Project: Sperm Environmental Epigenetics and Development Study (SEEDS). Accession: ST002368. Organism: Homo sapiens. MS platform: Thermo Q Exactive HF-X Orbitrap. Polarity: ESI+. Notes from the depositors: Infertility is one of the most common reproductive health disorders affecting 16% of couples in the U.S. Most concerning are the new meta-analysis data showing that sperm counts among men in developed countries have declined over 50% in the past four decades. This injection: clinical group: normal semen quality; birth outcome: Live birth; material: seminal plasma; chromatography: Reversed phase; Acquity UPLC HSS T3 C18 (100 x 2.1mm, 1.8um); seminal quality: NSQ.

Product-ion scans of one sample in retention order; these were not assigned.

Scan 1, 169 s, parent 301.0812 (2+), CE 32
top, above 60% of base peak:
84.0445,102.0551
high, 25-60%:
249.5684,269.5658,292.0766
mid, 5-25%:
130.0503,240.5620,283.0551,391.0661,409.0807

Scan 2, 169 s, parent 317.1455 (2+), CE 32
top, above 60% of base peak:
86.0965
high, 25-60%:
290.1460,520.1992
mid, 5-25%:
70.0653,175.1192,405.1735,521.1991
low, below 5%:
116.0708,158.0933,291.1470

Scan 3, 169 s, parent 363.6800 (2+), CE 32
top, above 60% of base peak:
84.0444,110.0714,130.0500,147.0766
high, 25-60%:
223.1554,241.0817,251.1500
mid, 5-25%:
101.0710,346.1616,452.2260

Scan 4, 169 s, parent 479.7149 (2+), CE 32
top, above 60% of base peak:
110.0715
mid, 5-25%:
72.0808,164.1184,209.1405,237.1335,392.7058,436.8578,450.2220,473.5553,600.7687

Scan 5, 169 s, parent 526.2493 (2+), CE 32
top, above 60% of base peak:
526.2466
high, 25-60%:
110.0714
mid, 5-25%:
84.0444,164.1184,209.1399,237.1339,244.0916,404.7102,413.2197,431.2738

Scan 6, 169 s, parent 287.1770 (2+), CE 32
top, above 60% of base peak:
230.6352,287.1774
high, 25-60%:
84.0445
mid, 5-25%:
70.0650,86.0965,102.0549,106.0499,129.1027,231.1374,278.1713

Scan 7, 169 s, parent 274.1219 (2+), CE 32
top, above 60% of base peak:
72.0809,84.0445,130.0500
high, 25-60%:
121.0285,167.0338,197.0452
mid, 5-25%:
147.0759,178.0846,179.0345,355.1610

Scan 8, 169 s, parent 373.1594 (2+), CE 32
top, above 60% of base peak:
70.0652,116.0708
high, 25-60%:
88.0394,181.0602,217.0822,501.2420
mid, 5-25%:
84.0445,102.0553,156.1017,245.0770

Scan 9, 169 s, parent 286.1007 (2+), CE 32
top, above 60% of base peak:
84.0445
high, 25-60%:
102.0552,130.0497,254.0931,268.0882,277.0961,351.1252
mid, 5-25%:
245.0881,254.5844,397.1284

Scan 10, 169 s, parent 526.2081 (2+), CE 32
top, above 60% of base peak:
110.0715
mid, 5-25%:
84.0444,129.1016,209.1397,227.0678,237.1347,244.0923,413.2188,431.2720,568.3325

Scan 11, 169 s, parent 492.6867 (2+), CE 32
top, above 60% of base peak:
492.6877
high, 25-60%:
84.0445,110.0717,156.0771
mid, 5-25%:
195.0780,241.0825,257.6239,312.1795,315.1328,514.2307

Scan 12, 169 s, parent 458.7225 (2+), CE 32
top, above 60% of base peak:
70.0652,129.1024,458.7231
high, 25-60%:
84.0804
mid, 5-25%:
72.0808,84.0450,101.0714,110.0712,240.1365,847.3758

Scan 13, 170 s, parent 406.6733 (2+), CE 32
top, above 60% of base peak:
84.0446,86.0964,129.1023
high, 25-60%:
84.0809,87.0554,88.0396,106.0501,110.0720,383.6885,417.5584

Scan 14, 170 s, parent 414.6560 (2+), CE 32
top, above 60% of base peak:
110.0716
mid, 5-25%:
72.0807,84.0447,84.0808,88.0395,226.1040,283.6145,350.1352,405.6464,414.6590

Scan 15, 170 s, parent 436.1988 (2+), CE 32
top, above 60% of base peak:
110.0715
high, 25-60%:
436.2027
mid, 5-25%:
72.0810,209.1398,237.1340,328.6610,369.6805,427.1927,519.2529,536.2260

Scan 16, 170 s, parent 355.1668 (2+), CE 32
top, above 60% of base peak:
84.0445,110.0715
high, 25-60%:
130.0499,223.1558,241.0822,251.1502
mid, 5-25%:
129.1020,337.6496,365.1905,434.2136

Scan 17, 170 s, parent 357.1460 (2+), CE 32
top, above 60% of base peak:
70.0653
high, 25-60%:
110.0715,116.0708
mid, 5-25%:
70.0291,84.0446,84.0809,86.0963,88.0396,129.1026,599.2084

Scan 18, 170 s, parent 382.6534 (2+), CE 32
top, above 60% of base peak:
110.0715
mid, 5-25%:
72.0809,84.0445,88.0394,111.0752,129.1027,209.1396,237.1350,352.1616,382.6551

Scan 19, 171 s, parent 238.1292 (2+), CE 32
top, above 60% of base peak:
86.0965
high, 25-60%:
74.0602,84.0446,84.0808,129.1023
mid, 5-25%:
132.1025,224.0640,230.1498,344.1940,374.2386

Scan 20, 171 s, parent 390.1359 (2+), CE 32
top, above 60% of base peak:
112.0508
mid, 5-25%:
84.0444,110.0720,129.1029,244.0939,288.6032,294.6019,302.6035,339.1273,339.6288

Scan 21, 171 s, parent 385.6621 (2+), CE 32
top, above 60% of base peak:
110.0717,254.0865,385.6636
high, 25-60%:
84.0446,86.0963
mid, 5-25%:
70.0652,84.0803,178.0731,208.0843,236.0742

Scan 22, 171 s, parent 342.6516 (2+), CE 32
top, above 60% of base peak:
84.0446,86.0966
high, 25-60%:
84.0810,110.0716
mid, 5-25%:
88.0400,102.0555,129.1023,147.1125,181.0605,501.2224

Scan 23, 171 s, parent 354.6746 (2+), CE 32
top, above 60% of base peak:
84.0444,110.0716,129.1023
high, 25-60%:
84.0805,130.0497,223.1543,241.0831,251.1501
mid, 5-25%:
72.0808,226.1205

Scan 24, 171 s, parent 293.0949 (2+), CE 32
top, above 60% of base peak:
84.0445,136.0759,182.0815,247.1067
high, 25-60%:
165.0549,205.5708,206.0647,228.5732,284.0911,284.5845

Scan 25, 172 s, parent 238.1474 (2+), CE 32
top, above 60% of base peak:
86.0964
high, 25-60%:
74.0600,84.0445,84.0808,129.1022,176.1071,220.0970
mid, 5-25%:
230.1508,344.1919,374.2417

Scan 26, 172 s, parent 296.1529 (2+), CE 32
top, above 60% of base peak:
106.0500,129.1024,299.0616
high, 25-60%:
281.0515
mid, 5-25%:
60.0447,84.0443,84.0807,86.0965,283.0306,468.2464

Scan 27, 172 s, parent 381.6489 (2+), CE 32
top, above 60% of base peak:
110.0714
high, 25-60%:
70.0653,88.0400
mid, 5-25%:
60.0448,72.0807,133.0610,209.1394,237.1334,352.1604,436.2248

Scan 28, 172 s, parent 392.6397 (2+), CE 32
top, above 60% of base peak:
88.0392,133.0612,541.1859
high, 25-60%:
70.0651,110.0720,227.0683,244.0941,369.1385
mid, 5-25%:
84.0449,149.0244

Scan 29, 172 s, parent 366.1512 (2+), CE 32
top, above 60% of base peak:
70.0653,116.0708,138.0550,307.1656
high, 25-60%:
70.0289,168.0656
mid, 5-25%:
88.0399,185.0562,501.2449,502.1995

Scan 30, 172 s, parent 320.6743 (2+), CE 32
top, above 60% of base peak:
110.0714,320.6743
high, 25-60%:
84.0807,86.0964,129.1020
mid, 5-25%:
132.1017,155.0930,264.1310,266.1243,312.1617

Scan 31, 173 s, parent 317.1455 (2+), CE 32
top, above 60% of base peak:
86.0965
high, 25-60%:
290.1454,520.2009
mid, 5-25%:
70.0655,158.0931,175.1185,405.1738
low, below 5%:
70.0288,185.0599,521.2103

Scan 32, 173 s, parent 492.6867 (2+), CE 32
top, above 60% of base peak:
492.6865
high, 25-60%:
84.0445
mid, 5-25%:
110.0714,156.0769,175.1191,195.0767,241.0815,312.1782,315.1346,514.2374

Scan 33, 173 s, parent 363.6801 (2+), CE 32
top, above 60% of base peak:
70.0651,84.0445,110.0716,130.0498,147.0768
high, 25-60%:
116.0703,223.1557,241.0802,251.1516
mid, 5-25%:
129.0667

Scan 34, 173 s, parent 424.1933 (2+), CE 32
top, above 60% of base peak:
141.0658,159.0764,187.0715
high, 25-60%:
72.0808,84.0444,102.0549,129.1022,262.1395,661.3150
mid, 5-25%:
124.0393

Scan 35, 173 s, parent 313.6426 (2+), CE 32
top, above 60% of base peak:
129.1023,136.0758,251.1026
high, 25-60%:
348.1875
mid, 5-25%:
70.0288,84.0808,186.1239,233.0925,243.1463,252.1056

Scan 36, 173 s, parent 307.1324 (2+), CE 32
top, above 60% of base peak:
156.0771,201.1235
high, 25-60%:
86.0965,110.0715,385.1469
mid, 5-25%:
88.0395,141.1024,156.1029,271.1024,368.1223

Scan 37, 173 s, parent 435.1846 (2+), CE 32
top, above 60% of base peak:
435.1834
high, 25-60%:
141.0661,159.0766
mid, 5-25%:
84.0445,84.0809,102.0551,129.1023,187.0716,324.0789,683.2994

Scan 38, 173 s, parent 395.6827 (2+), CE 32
top, above 60% of base peak:
72.0809,129.1024
high, 25-60%:
84.0445,84.0809,240.1343,262.1398,337.1511,355.1613,373.1720,390.1992

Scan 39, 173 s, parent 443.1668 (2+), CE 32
top, above 60% of base peak:
443.1668
high, 25-60%:
350.1350
mid, 5-25%:
141.0659,159.0768,187.0717,226.1027,283.6159,292.6214,376.6479,385.6538

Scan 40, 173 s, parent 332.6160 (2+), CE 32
top, above 60% of base peak:
222.5815,280.0949,332.6155
high, 25-60%:
129.1027,223.0760,260.0984,280.5903,289.0997,317.6108,323.6116

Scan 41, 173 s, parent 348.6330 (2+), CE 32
top, above 60% of base peak:
129.1024
mid, 5-25%:
84.0808,130.1057,186.1237,243.1441
low, below 5%:
84.0444,110.0713,225.1358,234.1432,330.1768

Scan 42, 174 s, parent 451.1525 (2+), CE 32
top, above 60% of base peak:
159.0766,187.0716,451.1502
high, 25-60%:
84.0445,84.0809,102.0550,129.1024,141.0659,358.1203,384.6346

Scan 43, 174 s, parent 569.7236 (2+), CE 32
top, above 60% of base peak:
110.0714
high, 25-60%:
209.1407,569.7288
mid, 5-25%:
164.1186,237.1342,253.0940,352.1593,517.1957,561.2183,563.2247

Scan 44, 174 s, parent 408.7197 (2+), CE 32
top, above 60% of base peak:
110.0716,408.7207
high, 25-60%:
84.0444,86.0965,129.1030,233.0933,400.2097
mid, 5-25%:
72.0811,84.0806,136.0750

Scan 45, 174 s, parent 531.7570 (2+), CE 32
top, above 60% of base peak:
129.1033,531.7497
high, 25-60%:
84.0444,84.0807,110.0710,509.7497
mid, 5-25%:
121.7912,315.1615,343.6127,456.6940

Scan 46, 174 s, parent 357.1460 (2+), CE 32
top, above 60% of base peak:
110.0714,129.1024,347.6788
high, 25-60%:
84.0446,84.0810,86.0966,88.0394,348.1772
mid, 5-25%:
213.0979,296.1663

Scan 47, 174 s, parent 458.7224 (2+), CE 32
top, above 60% of base peak:
70.0653,72.0809,458.7228
high, 25-60%:
110.0717,129.1026
mid, 5-25%:
84.0809,159.0761,187.0711,579.7593,637.2723

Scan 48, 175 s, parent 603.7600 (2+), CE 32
top, above 60% of base peak:
148.0605,847.3804
high, 25-60%:
102.0550,360.1400,848.3801
mid, 5-25%:
84.0444,129.1025,130.0500,213.0863,661.3129

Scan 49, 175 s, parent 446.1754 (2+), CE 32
top, above 60% of base peak:
446.1754
mid, 5-25%:
84.0447,84.0812,110.0716,129.1027,324.0797,324.1633,435.2286,568.2812,869.3611

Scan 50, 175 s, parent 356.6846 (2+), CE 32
top, above 60% of base peak:
84.0808,110.0714,129.1024,347.6780
high, 25-60%:
84.0445,86.0963,88.0388,213.0964,296.1652,348.1812

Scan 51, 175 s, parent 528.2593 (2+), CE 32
top, above 60% of base peak:
528.2606
high, 25-60%:
84.0445,101.0711,110.0715,519.2542
mid, 5-25%:
129.1020,147.0765,419.2283,519.7540,556.2847

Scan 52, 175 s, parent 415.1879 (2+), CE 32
top, above 60% of base peak:
129.1024
high, 25-60%:
72.0810,84.0447,84.0807,110.0717,141.0653,159.0771,262.1404,353.0263,415.1876

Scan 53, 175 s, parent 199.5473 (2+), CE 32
top, above 60% of base peak:
84.0444
high, 25-60%:
140.0022,163.5363,183.9122,184.9690,204.0183
mid, 5-25%:
74.0964,158.0130,168.9738,186.0080

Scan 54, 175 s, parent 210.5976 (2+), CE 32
top, above 60% of base peak:
156.0774
high, 25-60%:
56.0500,74.0601,84.0447,110.0709,183.1506,196.9207,229.0003
mid, 5-25%:
301.1316,319.1438

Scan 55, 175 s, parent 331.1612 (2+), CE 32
top, above 60% of base peak:
72.0810,129.1023
high, 25-60%:
70.0290,84.0445,84.0808,226.1181,239.1504,240.1350,373.1725
mid, 5-25%:
173.0563

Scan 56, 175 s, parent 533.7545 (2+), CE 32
top, above 60% of base peak:
84.0446,101.0712,193.0831
high, 25-60%:
84.0813,106.0498,116.0711,129.1016,161.0937,189.0857,301.1301

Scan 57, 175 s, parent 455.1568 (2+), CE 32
top, above 60% of base peak:
84.0810,110.0714,129.1027,319.0266,365.0311,427.0676
high, 25-60%:
84.0444,102.8851,383.0444,397.1386

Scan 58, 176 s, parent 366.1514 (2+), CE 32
top, above 60% of base peak:
70.0653,138.0547
high, 25-60%:
129.1021,168.0663,307.1630
mid, 5-25%:
84.0807,116.0709,143.1182,204.0878,216.1360

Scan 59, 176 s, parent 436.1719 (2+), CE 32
top, above 60% of base peak:
110.0715,217.0649,218.0671,332.0465,360.0632
high, 25-60%:
141.0668,265.0322,376.0609,404.0621,422.0681

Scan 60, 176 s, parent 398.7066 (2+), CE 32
top, above 60% of base peak:
110.0713,398.7067
mid, 5-25%:
86.0961,147.0766,155.0933,292.0579,354.0628,381.1884,531.2868,659.3499
